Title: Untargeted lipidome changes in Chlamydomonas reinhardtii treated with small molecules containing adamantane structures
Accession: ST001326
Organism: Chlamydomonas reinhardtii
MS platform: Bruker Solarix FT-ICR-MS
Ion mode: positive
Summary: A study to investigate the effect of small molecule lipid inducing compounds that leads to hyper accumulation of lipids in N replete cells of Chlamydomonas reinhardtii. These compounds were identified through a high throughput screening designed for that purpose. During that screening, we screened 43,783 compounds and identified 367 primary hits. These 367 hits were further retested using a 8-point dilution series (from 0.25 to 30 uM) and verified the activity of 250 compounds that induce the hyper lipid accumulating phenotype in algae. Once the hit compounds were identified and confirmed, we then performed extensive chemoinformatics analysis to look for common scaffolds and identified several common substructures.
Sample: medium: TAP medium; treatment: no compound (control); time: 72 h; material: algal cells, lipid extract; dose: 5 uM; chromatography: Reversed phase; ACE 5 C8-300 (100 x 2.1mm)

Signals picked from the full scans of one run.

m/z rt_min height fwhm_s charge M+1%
934.526 23.67 7.7e7 12 1 50
934.452 23.68 4.2e7 13 1 55
467.296 23.68 1.4e7 11 2 45
893.522 23.69 1.5e8 41 1 71
892.515 23.69 1.2e7 21 - -
754.498 23.75 2.4e7 5 1 54
934.565 23.75 2.2e7 5 - -
885.531 23.76 1.6e7 31 1 61
1642.989 23.81 1.6e7 14 1 75
1087.534 23.81 9.4e6 39 1 72
1777.989 23.82 1.0e7 21 1 128
1779.994 23.88 9.4e6 21 1 57
885.499 23.90 9.5e6 15 1 71
893.487 23.91 1.6e8 26 - -
895.489 23.91 4.4e7 24 1 41
1784.969 23.94 1.1e7 12 - -
894.489 23.95 9.3e7 26 - -
1785.681 23.95 1.8e7 15 1 131
892.484 23.95 1.7e7 15 - -
1785.361 23.95 1.5e7 22 1 140
892.357 23.95 9.0e6 19 - -
893.432 23.96 1.8e8 15 1 65
893.366 23.96 8.6e7 35 1 66
446.730 23.96 5.2e7 23 2 65
446.747 23.96 3.3e7 15 2 66
892.421 23.96 1.7e7 13 - -
446.759 23.96 1.6e7 27 2 55
1785.982 23.97 6.6e7 15 1 139
893.311 23.97 2.3e7 13 1 66
1554.439 24.02 1.2e7 12 - -
1554.907 24.04 5.9e7 13 - -
1555.445 24.04 2.1e7 14 - -
895.525 24.05 4.2e7 14 1 37
1557.773 24.05 2.4e7 3 - -
1556.447 24.07 1.9e7 15 1 63
730.516 24.07 8.7e6 5 - -
1555.912 24.08 1.2e8 13 1 97
704.493 24.10 1.1e7 6 1 48
1785.636 24.11 9.0e6 5 - -
1648.020 24.13 3.5e7 7 - -
1597.000 24.13 2.2e7 9 1 126
730.510 24.13 2.1e7 7 1 51
1527.083 24.15 1.1e7 6 1 93
1649.026 24.16 7.2e7 8 1 92
730.547 24.16 6.6e7 8 1 47
704.532 24.16 4.7e7 8 1 44
772.579 24.16 3.7e7 8 1 50
1623.014 24.16 2.6e7 8 1 123
663.441 24.16 2.3e7 11 1 47
772.511 24.16 2.3e7 6 1 47
772.460 24.16 1.8e7 8 1 48
680.467 24.16 9.0e6 7 1 46
772.552 24.17 4.5e7 5 1 46
1648.777 24.17 1.4e7 6 1 101
1649.499 24.17 9.0e6 13 1 68
1632.978 24.19 9.0e6 9 1 121
704.502 24.20 1.6e7 9 1 55
869.536 24.20 1.5e7 9 1 63
730.442 24.20 1.3e7 13 1 48
917.556 24.20 8.8e6 12 1 64
910.624 24.21 1.7e7 8 1 49
910.533 24.22 1.1e7 9 1 50
731.532 24.25 1.0e7 6 1 23
468.326 24.26 1.4e7 7 - -
936.638 24.27 2.1e8 9 - -
378.272 24.27 3.2e7 3 - -
815.596 24.28 1.0e7 20 1 30
756.450 24.29 7.0e7 28 - -
937.640 24.30 1.2e8 14 - -
936.551 24.31 2.6e8 13 1 43
936.468 24.31 8.3e7 11 1 55
468.307 24.31 4.4e7 12 2 41
252.180 24.31 9.9e6 24 - -
468.287 24.32 8.0e7 11 2 47
757.452 24.32 3.9e7 27 1 25
468.356 24.32 1.6e7 3 1 7
312.203 24.32 1.4e7 11 3 43
234.156 24.32 9.7e6 11 - -
757.545 24.35 1.1e8 9 - -
814.592 24.35 1.8e7 19 - -
252.210 24.35 1.2e7 4 - -
252.198 24.35 1.1e7 7 3 27
871.545 24.36 1.0e8 5 - -
938.644 24.36 4.0e7 15 1 27
1660.085 24.36 1.8e7 18 1 53
468.360 24.36 1.2e7 7 2 33
1855.200 24.37 3.0e7 11 1 113
378.245 24.37 8.8e6 8 - -
936.611 24.38 3.6e8 11 1 29
936.391 24.38 4.7e7 15 1 58
468.320 24.38 4.1e7 11 2 30
252.192 24.38 1.6e7 7 - -
814.617 24.38 1.1e7 4 1 58
468.266 24.38 1.1e7 14 2 53
757.570 24.39 9.3e7 27 1 28
378.760 24.40 4.0e7 21 - -
378.302 24.40 3.1e7 9 - -
758.548 24.41 3.3e7 19 - -
814.543 24.41 1.4e7 19 - -
378.276 24.42 1.2e8 11 2 24
1659.082 24.42 1.8e7 17 - -
189.142 24.42 1.5e7 13 - -
756.523 24.43 7.6e8 3 - -
756.565 24.43 1.9e8 17 - -
758.509 24.43 3.8e7 16 1 21
378.297 24.45 3.2e7 7 2 24
756.304 24.45 1.1e7 11 1 54
1791.127 24.45 8.7e6 11 1 61
252.204 24.46 1.8e7 9 - -
757.508 24.47 1.9e8 14 - -
378.260 24.47 6.9e7 23 - -
757.399 24.47 4.5e7 14 1 27
704.513 24.47 3.0e7 9 - -
1512.078 24.47 2.4e7 13 1 97
252.188 24.47 2.2e7 13 3 44
252.196 24.47 2.0e7 7 3 23
378.312 24.47 2.0e7 5 - -
378.245 24.47 1.5e7 11 2 60
435.730 24.47 1.2e7 33 - -
189.138 24.47 9.7e6 8 - -
704.385 24.48 1.4e7 10 1 47
893.502 24.49 1.2e7 12 - -
252.210 24.49 1.1e7 7 - -
1462.051 24.49 8.7e6 9 - -
872.536 24.50 1.5e8 7 - -
740.490 24.51 2.3e7 7 - -
352.246 24.51 1.1e7 13 2 44
1408.038 24.51 1.0e7 11 1 91
704.482 24.52 4.6e7 13 1 45
435.806 24.52 2.5e7 11 2 26
705.521 24.52 1.4e7 3 1 26
290.547 24.52 9.4e6 13 3 32
740.452 24.53 1.5e7 11 1 42
217.885 24.53 9.9e6 15 - -
189.138 24.53 9.8e6 5 - -
871.523 24.54 5.5e8 10 - -
1627.071 24.54 1.5e7 17 1 113
1611.016 24.54 1.3e7 11 1 105
290.509 24.54 1.3e7 41 - -
873.540 24.57 5.1e7 7 - -
217.890 24.58 1.6e7 17 - -
704.435 24.58 1.5e7 16 1 49
378.285 24.58 1.2e7 7 2 40
704.534 24.59 8.7e7 9 1 43
290.518 24.59 1.7e7 16 - -
435.749 24.60 7.4e7 44 - -
871.338 24.60 5.2e7 17 - -
740.511 24.60 1.7e7 14 1 45
290.532 24.60 1.2e7 9 - -
1741.932 24.66 9.1e7 10 - -
871.025 24.66 1.1e7 15 1 47
290.525 24.68 1.7e7 7 - -
1741.893 24.71 8.3e7 5 1 143
873.544 24.71 3.9e7 5 - -
871.625 24.73 2.7e7 6 - -
1742.064 24.74 1.5e8 27 1 129
872.477 24.76 3.2e8 31 - -
872.342 24.76 4.4e7 37 - -
436.749 24.76 1.7e7 37 1 3
871.058 24.76 1.1e7 22 1 67
218.140 24.76 1.0e7 27 - -
871.554 24.77 2.2e8 16 - -
290.540 24.77 3.2e7 11 - -
290.529 24.77 3.0e7 12 - -
290.518 24.77 1.9e7 13 3 68
1533.936 24.77 1.3e7 40 - -
435.770 24.78 1.3e8 24 2 47
435.814 24.78 2.3e7 7 - -
290.857 24.78 1.0e7 28 - -
290.547 24.78 9.0e6 7 - -
873.338 24.79 1.4e7 38 1 21
871.501 24.80 1.2e9 11 - -
1741.727 24.80 9.6e7 7 1 137
870.912 24.80 3.6e7 17 1 60
1744.741 24.80 3.4e7 7 1 32
1741.149 24.80 2.3e7 9 - -
872.557 24.81 1.3e8 25 1 38
872.408 24.81 6.8e7 37 - -
1741.929 24.81 6.6e7 4 - -
435.797 24.81 5.9e7 10 - -
873.528 24.81 4.5e7 7 1 30
870.980 24.81 2.1e7 10 1 75
436.295 24.81 1.2e7 14 - -
290.842 24.81 8.6e6 36 - -
436.249 24.82 6.0e7 37 1 6
1742.278 24.82 1.7e7 21 - -
1744.475 24.82 1.4e7 27 1 38
871.348 24.84 7.2e7 22 - -
1534.940 24.84 1.4e7 40 - -
873.476 24.86 7.3e7 33 1 22
436.766 24.86 1.3e7 31 - -
871.221 24.86 1.2e7 33 - -
1741.466 24.87 4.4e7 27 1 118
1742.876 24.88 1.0e8 4 - -
873.409 24.89 2.2e7 38 1 21
217.890 24.90 1.5e7 15 - -
874.550 24.91 9.2e6 4 1 21
1741.913 24.93 8.7e7 10 - -
290.531 24.97 1.6e7 9 - -
938.554 24.99 1.1e7 9 1 54
871.404 25.02 8.2e7 19 - -
871.530 25.03 3.1e8 4 - -
706.548 25.03 7.1e7 17 1 46
435.809 25.03 1.7e7 7 2 32
938.648 25.03 9.2e6 11 - -
290.550 25.03 9.1e6 4 - -
435.778 25.04 3.0e7 5 2 43
758.575 25.05 3.4e7 5 1 52
874.558 25.05 9.4e6 11 - -
706.450 25.13 2.7e7 17 1 47
353.254 25.13 1.7e7 15 2 47
706.495 25.17 4.4e7 11 1 46
733.542 25.17 3.9e7 13 - -
743.506 25.20 2.4e7 9 1 26
706.407 25.21 9.3e6 20 - -
742.415 25.25 3.0e7 15 1 42
371.240 25.25 1.9e7 14 2 45
1483.575 25.25 1.2e7 11 1 90
742.466 25.27 6.5e7 16 1 41
758.465 25.27 5.2e7 17 - -
1484.004 25.27 3.8e7 13 1 84
371.253 25.27 1.0e7 15 2 39
873.534 25.27 1.0e7 19 - -
759.560 25.28 6.2e7 9 1 27
742.527 25.28 3.3e7 15 1 49
816.557 25.28 8.9e6 17 1 53
371.260 25.29 1.0e7 13 2 38
742.499 25.30 6.8e7 18 1 43
758.581 25.30 6.4e7 11 1 53
759.468 25.30 3.2e7 14 1 26
816.605 25.30 1.2e7 17 1 56
252.864 25.30 9.2e6 13 3 28
379.267 25.31 4.3e7 16 2 54
1445.993 25.31 1.2e7 13 1 91
379.302 25.31 1.1e7 19 - -
758.520 25.32 2.4e8 13 1 37
379.281 25.32 3.9e7 14 2 35
742.365 25.32 1.7e7 17 1 40
183.141 25.33 1.0e7 3 - -
244.193 25.37 5.6e7 4 - -
183.142 25.37 2.4e7 3 - -
183.146 25.37 1.7e7 3 - -
183.139 25.37 1.2e7 3 - -
366.298 25.38 5.7e7 5 - -
734.573 25.38 1.5e7 9 - -
366.237 25.38 1.2e7 4 - -
758.411 25.39 4.9e7 19 1 53
366.317 25.39 2.5e7 15 - -
183.154 25.39 1.7e7 3 - -
252.858 25.39 1.1e7 15 3 43
244.207 25.40 4.2e7 3 - -
244.202 25.41 1.3e8 3 - -
183.156 25.41 1.9e7 3 - -
732.552 25.42 2.5e8 12 - -
1490.074 25.43 1.8e7 12 - -
1492.054 25.43 1.1e7 13 - -
758.343 25.43 1.0e7 13 1 47
1491.017 25.44 1.7e7 11 - -
244.210 25.45 4.4e7 4 - -
366.796 25.45 3.5e7 13 - -
183.151 25.45 3.1e7 6 - -
366.811 25.45 2.3e7 12 - -
244.537 25.45 2.0e7 13 - -
244.196 25.46 1.1e8 6 - -
760.542 25.46 1.2e7 5 - -
1465.085 25.48 5.1e7 15 1 50
926.556 25.48 8.5e6 18 - -
244.189 25.49 4.9e7 9 - -
183.156 25.49 2.4e7 3 - -
183.159 25.49 1.2e7 3 - -
1463.664 25.49 1.2e7 18 1 94
1463.987 25.50 5.3e7 5 - -
244.210 25.50 4.7e7 3 - -
732.524 25.51 4.3e9 18 1 20
366.278 25.51 3.9e8 20 2 22
366.294 25.51 2.2e8 17 1 1
244.203 25.51 1.6e8 14 - -
366.309 25.51 1.5e8 17 - -
733.568 25.51 1.4e8 12 - -
244.195 25.51 1.1e8 13 - -
183.155 25.51 2.5e7 7 - -
733.339 25.51 2.0e7 7 3 67
183.159 25.51 1.2e7 10 - -
733.304 25.51 9.4e6 11 - -
366.763 25.52 5.1e7 31 - -
183.151 25.52 3.4e7 7 - -
735.547 25.52 1.4e7 19 1 17
244.541 25.52 9.6e6 11 - -
244.509 25.52 9.4e6 16 - -
244.516 25.52 9.1e6 11 - -
1467.086 25.52 8.8e6 15 - -
366.248 25.54 3.2e7 21 2 51
183.155 25.54 2.5e7 4 - -
244.521 25.56 1.9e7 21 - -
244.529 25.56 1.8e7 15 - -
183.147 25.56 1.8e7 11 - -
183.159 25.56 1.2e7 4 - -
732.280 25.56 1.0e7 19 - -
734.516 25.58 6.2e7 25 1 19
790.585 25.58 4.2e7 12 1 51
790.425 25.58 8.7e6 19 1 50
244.209 25.60 4.7e7 5 - -
183.150 25.60 3.2e7 8 - -
183.154 25.60 2.3e7 5 - -
183.158 25.60 1.2e7 3 - -
758.556 25.61 5.7e7 13 1 60
366.285 25.61 4.2e7 13 - -
732.338 25.61 4.1e7 15 - -
860.627 25.61 8.8e6 13 1 56
790.550 25.62 2.8e7 20 - -
733.655 25.62 1.3e7 4 - -
183.158 25.63 1.2e7 3 - -
244.216 25.63 9.4e6 14 - -
183.142 25.64 2.3e7 2 - -
183.152 25.64 2.1e7 6 - -
366.318 25.65 2.6e7 5 - -
791.554 25.65 1.3e7 26 1 27
367.278 25.65 8.7e6 26 - -
732.564 25.66 3.2e8 18 - -
366.262 25.66 1.4e8 27 1 7
366.300 25.66 1.1e8 6 - -
759.522 25.66 3.2e7 10 1 28
244.182 25.66 3.0e7 23 - -
183.147 25.66 2.7e7 6 - -
871.470 25.66 2.3e7 27 1 62
758.583 25.66 1.9e7 3 - -
244.198 25.68 8.2e7 5 - -
183.142 25.68 3.5e7 5 - -
244.176 25.68 2.5e7 8 - -
734.573 25.68 1.9e7 14 1 21
183.139 25.68 1.7e7 5 - -
732.602 25.69 5.3e7 3 - -
732.306 25.69 8.8e6 11 3 173
366.781 25.71 1.3e7 10 - -
758.465 25.72 1.7e7 17 1 52
732.335 25.75 8.6e6 7 - -
732.539 25.76 4.2e8 9 - -
871.537 25.80 2.1e7 8 - -
872.521 25.88 1.3e7 5 - -
872.547 25.93 1.1e7 26 - -
790.589 25.94 1.8e7 11 - -
871.403 25.94 1.2e7 41 1 61
758.543 25.96 1.2e7 8 - -
872.515 26.02 9.9e6 13 - -
871.513 26.20 1.4e7 3 - -
733.515 26.20 1.0e7 5 - -
708.539 26.22 4.2e7 17 1 39
736.535 26.22 9.0e6 5 - -
838.631 26.24 8.5e6 9 1 63
708.565 26.25 2.6e7 18 1 42
708.465 26.26 1.8e7 19 1 46
354.262 26.26 9.9e6 19 2 44
838.594 26.27 1.1e7 13 1 64
864.604 26.27 1.0e7 16 1 58
812.508 26.29 9.2e6 15 1 59
812.614 26.30 1.7e7 17 1 54
812.563 26.31 1.8e7 13 1 56
871.544 26.31 1.1e7 11 - -
864.678 26.31 1.1e7 14 1 56
732.504 26.31 9.1e6 13 - -
746.557 26.32 1.0e7 17 1 48
795.592 26.32 9.1e6 11 1 58
734.401 26.33 1.0e7 3 - -
838.653 26.34 8.9e6 7 1 67
760.480 26.35 1.7e7 13 1 52
380.274 26.36 1.2e7 14 2 54
734.554 26.37 3.1e8 5 - -
367.248 26.38 1.5e7 4 - -
736.478 26.38 1.3e7 10 1 19
183.642 26.38 1.0e7 3 - -
734.433 26.40 1.7e8 4 - -
244.865 26.40 9.3e7 3 - -
244.859 26.40 4.7e7 3 - -
183.646 26.40 3.0e7 3 - -
708.509 26.40 2.8e7 9 1 49
183.653 26.40 2.5e7 4 - -
244.848 26.40 2.3e7 6 - -
367.322 26.40 1.9e7 5 - -
183.650 26.40 1.8e7 4 - -
864.660 26.40 9.2e6 6 - -
244.870 26.41 7.5e7 5 - -
760.533 26.41 6.0e7 9 1 48
244.854 26.41 2.6e7 5 - -
792.564 26.41 2.3e7 25 1 49
736.588 26.41 1.8e7 7 - -
183.643 26.41 1.5e7 7 - -
380.288 26.41 9.7e6 9 2 48
367.313 26.42 1.1e8 3 - -
244.880 26.42 4.4e7 3 - -
183.661 26.42 1.1e7 3 - -
367.284 26.44 3.8e8 5 - -
244.874 26.44 1.5e8 3 - -
244.867 26.44 1.1e8 3 - -
183.654 26.44 3.3e7 4 - -
871.527 26.44 1.0e7 37 - -
183.662 26.45 1.2e7 4 - -
737.534 26.45 1.1e7 13 - -
761.425 26.45 8.6e6 33 - -
245.187 26.46 9.0e6 10 - -
245.181 26.46 8.9e6 6 - -
